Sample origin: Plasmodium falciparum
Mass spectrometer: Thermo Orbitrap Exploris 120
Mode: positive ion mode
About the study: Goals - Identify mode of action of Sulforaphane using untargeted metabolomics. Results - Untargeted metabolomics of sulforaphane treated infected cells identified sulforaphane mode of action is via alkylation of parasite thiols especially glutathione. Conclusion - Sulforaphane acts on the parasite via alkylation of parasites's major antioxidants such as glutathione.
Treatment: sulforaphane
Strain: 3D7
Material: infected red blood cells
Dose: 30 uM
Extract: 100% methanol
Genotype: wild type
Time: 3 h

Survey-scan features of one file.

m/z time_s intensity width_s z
783.573 515 3.6e5 38 -
227.183 515 3.6e5 10 -
269.088 515 3.5e5 8 -
716.523 515 3.0e5 57 -
638.572 515 2.6e5 22 -
680.554 515 2.2e5 4 -
760.757 516 7.1e5 14 -
340.273 516 5.4e5 31 -
811.669 516 4.7e5 33 1
595.276 516 3.5e5 10 -
119.083 516 3.2e5 10 -
786.165 516 2.9e5 14 -
538.163 516 2.9e5 49 -
836.616 516 2.8e5 13 -
168.069 516 2.5e5 25 -
173.128 516 2.2e5 29 -
763.605 517 9.2e5 36 1
194.085 517 8.4e5 30 -
298.151 517 8.1e5 14 1
810.602 517 6.7e5 24 1
732.554 517 5.1e5 34 1
785.589 517 5.1e5 20 -
537.166 517 4.4e5 14 -
744.554 517 4.1e5 47 -
747.573 517 3.9e5 60 -
504.328 517 3.5e5 10 -
585.442 517 2.7e5 12 -
484.386 517 2.6e5 47 -
700.254 517 2.4e5 8 -
644.362 518 1.0e6 10 1
759.573 518 8.0e5 32 -
774.601 518 7.3e5 35 -
84.510 518 5.5e5 32 -
514.313 518 5.1e5 13 -
801.685 518 4.3e5 37 -
736.576 518 3.4e5 38 -
227.168 518 3.2e5 19 -
679.463 518 3.0e5 22 -
235.165 518 2.7e5 8 -
358.270 518 2.7e5 15 -
